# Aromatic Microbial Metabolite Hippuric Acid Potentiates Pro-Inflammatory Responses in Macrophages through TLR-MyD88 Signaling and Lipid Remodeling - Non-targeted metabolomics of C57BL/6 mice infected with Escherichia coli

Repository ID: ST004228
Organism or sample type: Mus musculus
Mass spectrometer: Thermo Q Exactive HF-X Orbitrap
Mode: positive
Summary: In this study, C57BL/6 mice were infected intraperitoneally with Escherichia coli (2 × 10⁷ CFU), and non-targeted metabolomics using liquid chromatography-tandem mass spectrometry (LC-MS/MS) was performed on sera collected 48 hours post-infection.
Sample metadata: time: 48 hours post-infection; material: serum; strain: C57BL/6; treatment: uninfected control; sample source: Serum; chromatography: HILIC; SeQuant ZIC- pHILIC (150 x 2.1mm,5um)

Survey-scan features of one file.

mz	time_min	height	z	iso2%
105.0680	6.87	6.9e5	-	-
348.0672	6.87	4.6e5	-	-
467.2512	6.87	3.2e5	-	-
58.0655	6.89	1.6e6	-	-
205.0919	6.89	1.3e6	-	-
448.1836	6.89	7.1e5	-	-
113.0478	6.89	4.3e5	-	-
101.0601	6.89	4.2e5	-	-
310.1546	6.89	3.5e5	-	-
212.0860	6.92	5.1e5	-	-
205.1220	6.92	4.0e5	-	-
245.1615	6.92	3.9e5	-	-
173.0926	6.94	1.4e6	-	-
222.0979	6.94	1.1e6	-	-
117.0576	6.94	7.9e5	-	-
126.0554	6.94	5.4e5	-	-
212.0712	6.94	4.7e5	-	-
443.2300	6.94	3.8e5	-	-
211.0973	6.94	3.1e5	-	-
204.0874	6.96	2.1e6	-	-
245.0775	6.96	2.0e6	-	-
204.1349	6.96	1.6e6	-	-
215.0947	6.96	8.1e5	-	-
232.1185	6.96	5.5e5	-	-
205.1086	6.96	5.1e5	-	-
174.1606	6.96	5.0e5	-	-
147.0558	6.96	3.2e5	-	-
520.3411	6.98	5.8e6	1	-
202.1808	6.98	5.5e6	-	-
114.0666	6.98	4.7e6	-	-
524.3725	6.98	3.1e6	1	-
137.0463	6.98	2.0e6	-	-
544.3412	6.98	1.6e6	1	-
120.0812	6.98	1.5e6	-	-
267.0594	6.98	1.0e6	-	-
568.3410	6.98	9.1e5	-	-
158.0453	6.98	9.0e5	-	-
308.1611	6.98	8.4e5	-	-
232.1549	6.98	7.4e5	-	-
205.0870	6.98	6.2e5	-	-
